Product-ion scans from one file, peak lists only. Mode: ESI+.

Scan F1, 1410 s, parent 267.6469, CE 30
56.9649:22 57.0700:28 71.0856:22 81.0699:12 85.1011:13 86.0965:26 95.0855:19 102.0914:26 104.1071:70 131.0016:26 149.0121:26 169.0453:25 184.0733:100 210.9679:12 223.9981:17 225.9933:48 228.9785:20 243.9504:11

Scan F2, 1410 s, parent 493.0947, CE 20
86.0964:16 89.0597:16 104.1071:68 121.0644:10 133.0858:14 184.0732:51 224.2367:4 236.2372:100 237.2404:9 254.2477:18 254.9558:16 264.2685:70 265.2719:13 282.2788:10 351.2887:5 449.1971:6 474.4668:27 475.4678:5

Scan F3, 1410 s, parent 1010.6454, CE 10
104.1060:96 105.1093:3 510.3542:2 762.9778:3 763.4797:2 1010.6446:100

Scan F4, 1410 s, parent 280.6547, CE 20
81.0699:9 86.0964:8 95.0856:11 104.1071:25 109.1012:7 149.0234:13 150.0267:15 169.0454:10 184.0733:25 237.1485:11 238.1519:78 239.9052:7 240.0311:7 240.0995:100 241.1028:6 258.0035:10 258.0417:7 263.2370:7

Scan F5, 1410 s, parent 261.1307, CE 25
104.1070:1 120.0807:1 172.9521:1 196.9296:1 196.9743:16 214.9402:2 214.9848:10 219.9456:3 219.9902:15 220.9939:1 237.9561:3 238.0008:5 261.1308:100

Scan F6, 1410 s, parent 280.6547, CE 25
57.0699:4 69.0699:5 81.0700:8 83.0856:6 86.0965:7 95.0857:10 104.1071:14 109.1013:6 149.0232:9 150.0266:8 169.0454:8 181.0260:4 184.0733:20 237.1484:16 238.1519:100 239.1546:8 240.0309:4 240.0995:39

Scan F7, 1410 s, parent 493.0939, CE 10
89.0582:91 104.1070:24 133.0851:100 165.0908:32 177.1114:43 184.0723:56 209.1169:22 236.2369:42 474.4678:78

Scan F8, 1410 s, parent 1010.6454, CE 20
86.0921:2 104.1028:100 105.1061:3 510.3530:4 515.3108:5 762.9779:8 763.4794:5 1010.6451:3

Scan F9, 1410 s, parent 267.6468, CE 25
56.9647:21 57.0698:28 71.0854:18 81.0696:12 85.1010:10 86.0963:19 95.0854:18 104.1069:55 109.1009:11 112.9909:22 131.0015:37 149.0121:13 158.0392:20 169.0454:17 184.0733:100 198.9678:10 210.9680:17 240.0996:11

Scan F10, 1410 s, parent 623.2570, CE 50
62.9820:100 167.0081:2 184.0735:3 210.9979:12 323.1228:10

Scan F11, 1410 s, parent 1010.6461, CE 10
104.1066:100 105.1099:3 1010.6459:5

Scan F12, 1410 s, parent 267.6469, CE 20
56.9646:21 57.0697:33 67.0541:9 69.0697:9 71.0853:22 81.0697:16 85.1010:16 95.0853:28 104.1070:80 112.9908:17 131.0014:30 149.0337:16 158.0390:57 169.0454:40 184.0733:100 210.9680:24 236.9837:11 240.0997:40

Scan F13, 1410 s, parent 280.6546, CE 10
158.9855:6 215.9262:11 233.9375:9 238.9425:100 239.1415:7 239.9046:6 239.9444:8 239.9948:5 240.0308:7 240.0990:18 245.2259:8 252.0729:5 256.9532:31 257.0832:6 258.0414:7 263.2002:5 263.2366:18

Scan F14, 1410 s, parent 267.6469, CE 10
57.0697:15 81.0697:18 85.1010:4 95.0853:28 97.1009:15 98.9840:20 109.1008:21 123.1166:17 155.1426:3 209.1898:3 211.1091:19 225.9827:23 225.9939:4 227.0469:100 227.2004:9 231.2107:33 249.1841:40 249.2215:33

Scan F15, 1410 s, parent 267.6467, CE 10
57.0698:23 71.0853:38 72.0838:4 81.0696:35 83.0854:9 85.1009:8 95.0854:48 97.1009:27 104.1068:65 109.1009:30 123.8984:4 149.0334:4 158.0392:37 169.0453:39 184.0731:43 240.0994:100 255.0754:4 259.1434:37

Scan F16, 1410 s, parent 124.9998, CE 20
82.0652:1 84.0445:3 96.0445:1 97.0761:1 98.9843:47 124.9999:100

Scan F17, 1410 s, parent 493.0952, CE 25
86.0965:20 89.0597:9 104.1070:53 121.0648:8 181.0256:7 184.0733:44 224.2371:9 236.2371:100 237.2405:16 252.2687:6 254.2477:15 254.9562:10 264.2685:59 265.2717:14 282.2790:10 351.2887:6 449.1975:7 474.4666:15

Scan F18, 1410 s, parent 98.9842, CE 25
56.9648:1 57.9348:1 70.0652:1 98.9843:100

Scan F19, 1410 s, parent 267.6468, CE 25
56.9648:28 57.0699:37 71.0856:34 85.1011:27 86.0963:22 95.0855:22 102.0913:19 104.1070:90 131.0015:24 149.0120:16 158.0390:20 169.0453:74 184.0732:100 223.9982:18 225.9932:75 228.9784:20 240.0992:29 254.9943:18

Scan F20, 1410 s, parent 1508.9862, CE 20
86.0969:6 104.1075:100 105.1108:4 184.0740:5 459.2483:9 510.3560:5 518.3220:90 519.3255:21

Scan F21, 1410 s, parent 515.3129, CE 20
86.0960:4 104.1068:100 105.1099:5 240.0994:2 478.3296:6 485.7767:10 486.2781:5 515.3130:41

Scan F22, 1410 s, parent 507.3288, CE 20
104.1054:18 105.1085:1 184.0720:14 213.9677:1 467.1574:1 468.1136:1 485.1664:1 490.3284:5 491.3333:1 507.3284:100

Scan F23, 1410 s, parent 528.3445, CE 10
104.1069:1 403.2329:1 528.3452:100

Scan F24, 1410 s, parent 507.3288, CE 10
104.1047:2 178.2278:1 467.1195:1 467.1602:1 468.1142:1 485.1685:1 486.1248:1 490.3286:1 507.3284:100

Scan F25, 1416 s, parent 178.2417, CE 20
81.0698:19 95.0855:28 105.0698:17 114.9716:42 119.0855:28 127.9798:28 133.1011:18 137.0823:94 137.9641:24 154.9417:46 155.9746:25 161.1324:24 172.9523:100

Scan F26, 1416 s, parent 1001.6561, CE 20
104.1047:41 184.0712:17 480.3432:48 504.3435:7 522.3539:100 523.3572:7

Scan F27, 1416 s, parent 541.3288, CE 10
104.1066:3 541.3287:100

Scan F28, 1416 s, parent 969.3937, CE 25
69.0334:5 104.1069:9 184.0732:31 195.0627:10 281.0993:63 282.1025:3 367.1360:100 368.1395:6 453.1730:98 454.1766:10 539.2102:73 540.2137:9 625.2466:38 626.2508:5 711.2834:19 797.3204:11 969.3928:18

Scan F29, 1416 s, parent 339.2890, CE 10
339.2892:100

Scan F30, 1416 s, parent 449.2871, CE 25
184.0729:1 449.2872:100

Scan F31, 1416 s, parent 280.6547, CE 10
81.0693:60 82.0726:27 95.0850:61 96.0883:35 109.1006:37 123.1162:43 137.1319:39 138.1354:44 152.1510:28 196.1409:30 210.1569:48 224.1724:48 238.9423:85 240.0995:55 244.2140:66 256.9531:33 262.2246:100 263.2368:37

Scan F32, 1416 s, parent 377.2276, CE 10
184.0730:20 325.2306:1 335.1664:1 368.7147:1 377.2277:100

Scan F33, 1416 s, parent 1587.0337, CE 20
86.0970:7 104.1076:100 105.1110:2 184.0738:22 485.2641:7 536.3714:5 544.3378:78 545.3412:11

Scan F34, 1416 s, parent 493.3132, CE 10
492.3433:1 492.4776:1 493.3133:100

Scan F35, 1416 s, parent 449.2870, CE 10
449.2871:100

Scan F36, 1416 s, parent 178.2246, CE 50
55.9340:84 56.9644:14 67.0539:12 68.9424:34 79.0540:17 80.0491:10 81.0696:11 91.0540:22 93.0696:8 95.0489:11 105.0697:11 114.9713:9 119.0853:10 132.9586:23 136.9310:14 152.0620:12 154.9416:24 172.9523:100

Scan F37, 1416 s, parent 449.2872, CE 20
449.2871:100

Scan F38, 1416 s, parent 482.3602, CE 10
104.1065:6 482.3602:100

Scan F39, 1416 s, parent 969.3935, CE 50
60.0807:3 71.0727:3 84.0808:2 86.0964:13 104.1068:5 124.9996:7 184.0732:11 195.0626:91 196.0659:5 281.0994:100 282.1029:7 367.1365:22 453.1720:4

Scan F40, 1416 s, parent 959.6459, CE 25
86.0962:4 104.1071:45 181.0256:3 184.0734:17 240.0995:4 480.3448:100 481.3467:6 504.3456:4 522.3557:31

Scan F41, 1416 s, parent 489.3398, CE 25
86.0962:1 89.0594:1 95.0854:1 104.1069:1 133.0858:1 146.9817:1 184.0733:9 337.0233:1 359.2069:1 393.0864:10 415.2217:1 418.9972:1 433.2328:4 449.1493:1 471.4189:1 489.3398:100

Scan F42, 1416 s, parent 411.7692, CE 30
86.0965:38 95.0857:4 99.0440:3 104.1071:4 109.1013:3 124.9998:4 163.0154:5 184.0733:27 319.1943:100 320.1978:17 321.2102:12 337.2049:94 338.2083:17 339.2208:25 340.2240:5 360.2210:18 361.2240:3 362.2360:3

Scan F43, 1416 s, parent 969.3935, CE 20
69.0336:16 70.0367:4 104.1071:15 155.0701:9 156.0734:5 184.0733:34 281.0994:15 367.1363:35 453.1733:61 539.2097:75 540.2148:6 625.2468:40 626.2482:5 711.2824:25 712.2860:4 797.3200:12 883.3591:10 969.3932:100

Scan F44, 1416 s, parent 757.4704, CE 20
86.0934:1 104.1039:1 146.9789:1 184.0706:17 299.0593:1 337.2719:1 503.1070:1 521.2641:1 697.4751:1 698.4813:1 757.4697:100

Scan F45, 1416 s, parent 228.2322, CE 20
57.0699:6 60.0445:100 71.0856:5 85.1012:3 114.9716:4 119.9752:21 141.9834:2 142.9912:4 145.9546:5 163.9404:5 163.9651:15 181.9510:3 186.9810:3 228.2323:22

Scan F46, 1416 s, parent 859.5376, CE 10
104.1064:8 178.2302:1 184.0725:2 478.3361:1 542.2291:1 859.5375:100

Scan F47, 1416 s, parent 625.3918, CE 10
625.3919:100

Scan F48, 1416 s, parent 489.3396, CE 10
393.0859:3 449.1486:25 471.3451:1 489.3400:100

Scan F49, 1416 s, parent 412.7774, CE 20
86.0962:2 184.0731:3 319.1943:83 320.1976:14 337.2049:100 338.2083:18 339.2216:2 341.2361:5 360.2209:27 361.2243:5 412.7773:5

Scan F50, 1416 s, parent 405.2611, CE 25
184.0730:1 405.2611:100

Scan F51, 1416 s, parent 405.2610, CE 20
184.0729:1 405.2610:100

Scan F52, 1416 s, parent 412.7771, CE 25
86.0962:9 184.0730:8 319.1942:91 320.1976:16 337.2047:100 338.2081:17 339.2216:5 341.2360:7 360.2208:23 361.2242:5 372.2721:2

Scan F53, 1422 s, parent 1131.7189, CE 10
104.1056:6 184.0721:3 522.3543:47 523.3574:4 544.3360:1 610.3705:26 611.3747:1 713.4698:9 1131.7177:100

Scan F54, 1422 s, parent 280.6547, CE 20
69.0697:7 81.0696:6 83.0853:8 86.0962:4 95.0853:8 97.1010:8 104.1068:34 109.1010:6 149.0231:13 150.0266:11 169.0452:100 178.0505:26 184.0733:22 190.0603:9 240.0995:47 245.2265:9 263.2369:10 264.1494:8

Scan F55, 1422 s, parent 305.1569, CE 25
104.1068:2 169.0454:1 184.0733:1 240.0995:2 305.1570:100

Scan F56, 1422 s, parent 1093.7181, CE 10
104.1064:32 184.0726:5 504.3447:2 522.3549:100 523.3583:8 536.3701:3 572.3707:63 573.3742:6 625.4548:12 675.4708:9 1093.7181:21

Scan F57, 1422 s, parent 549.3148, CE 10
104.1048:8 379.6681:1 504.3438:3 505.3476:1 522.3542:1 531.3794:1 540.3073:1 549.3138:100

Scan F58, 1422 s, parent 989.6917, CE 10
104.1073:7 184.0733:3 480.3448:40 481.3479:4 510.3553:43 511.3582:4 522.3565:1 524.3708:1 583.4450:5 613.4547:6 989.6923:100

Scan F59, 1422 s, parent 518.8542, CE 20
86.0966:8 104.1071:100 105.1105:5 184.0733:15 262.2528:14 280.2635:8 459.2506:36 460.2548:8 500.4824:21 501.4863:6

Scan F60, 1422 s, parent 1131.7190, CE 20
86.0912:2 104.1018:29 184.0685:57 504.3416:6 522.3522:100 523.3555:10 610.3686:67 611.3720:6

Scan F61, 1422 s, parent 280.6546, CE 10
83.0851:4 95.0853:4 97.1008:15 104.1068:66 111.1164:10 125.1320:3 149.0231:9 150.0265:11 167.0339:4 168.0371:3 169.0451:19 184.0731:17 240.0994:94 245.2262:45 260.1337:3 263.2368:100 270.1659:3 272.1510:10

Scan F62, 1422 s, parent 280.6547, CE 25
56.9648:6 69.0700:8 81.0699:7 83.0856:8 86.0965:7 95.0856:8 97.1011:6 104.1070:31 109.1011:5 149.0231:9 150.0266:8 150.0373:6 169.0454:100 178.0507:27 184.0733:28 190.0604:9 240.0995:24 263.2370:4

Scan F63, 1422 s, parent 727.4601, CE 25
86.0952:5 104.1057:1 146.9806:4 184.0722:18 185.0757:1 337.2728:6 338.2765:1 544.5060:7 668.4986:7 727.4600:100

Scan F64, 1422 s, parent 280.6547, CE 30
56.9648:15 69.0699:13 81.0699:7 83.0856:8 86.0965:18 95.0855:8 104.1069:44 149.0122:7 150.0376:19 169.0453:100 172.0281:7 173.0536:9 178.0507:22 184.0733:51 190.0605:8 228.9784:7 240.0995:17 251.9943:6

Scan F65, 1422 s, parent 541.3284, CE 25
86.0947:3 104.1053:100 105.1086:4 339.2885:2 372.1870:2 504.3444:8 511.7917:18 512.2934:8 541.3285:71

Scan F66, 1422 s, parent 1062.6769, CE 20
104.1052:100 105.1084:3 536.3704:3 802.0023:4 802.5023:3

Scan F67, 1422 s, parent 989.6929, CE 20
86.0960:4 104.1066:43 184.0729:51 480.3445:100 481.3477:11 492.3442:4 510.3552:65 511.3592:9 522.3553:2

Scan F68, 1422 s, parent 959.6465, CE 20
104.1052:29 184.0716:7 480.3435:100 481.3469:5 522.3544:23 523.3573:3

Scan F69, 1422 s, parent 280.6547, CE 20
56.9646:8 69.0697:15 81.0697:13 83.0853:16 86.0962:11 95.0853:15 97.1010:15 104.1068:84 109.1009:10 158.0390:25 167.0442:8 169.0452:89 178.0505:16 184.0732:54 240.0995:100 245.2263:12 263.2370:16 272.1512:22

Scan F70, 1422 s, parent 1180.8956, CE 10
104.1076:9 184.0738:48 480.3450:31 481.3474:2 494.3610:2 663.4107:13 701.5591:100 702.5625:14 723.5394:4 804.6576:5 1180.8962:45

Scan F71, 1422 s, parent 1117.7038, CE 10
104.1070:16 184.0734:8 522.3553:100 523.3596:7 536.3705:3 596.3564:38 597.3581:3 699.4558:10 1117.7023:29

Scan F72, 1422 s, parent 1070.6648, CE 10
104.1063:100 105.1096:4 522.3545:10 523.3591:2 1070.6624:4

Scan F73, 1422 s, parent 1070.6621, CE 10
104.1027:100 105.1059:4 522.3525:26 523.3555:6 544.3339:2 1070.6598:88

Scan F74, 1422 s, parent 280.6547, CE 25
56.9646:22 69.0697:25 81.0697:19 83.0854:21 86.0963:26 95.0854:21 97.1010:17 104.1069:89 109.1010:13 112.9908:14 131.0014:17 158.0391:33 169.0453:100 178.0506:19 184.0732:95 210.9678:15 224.1046:12 240.0995:72

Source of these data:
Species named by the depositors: Homo sapiens
Project: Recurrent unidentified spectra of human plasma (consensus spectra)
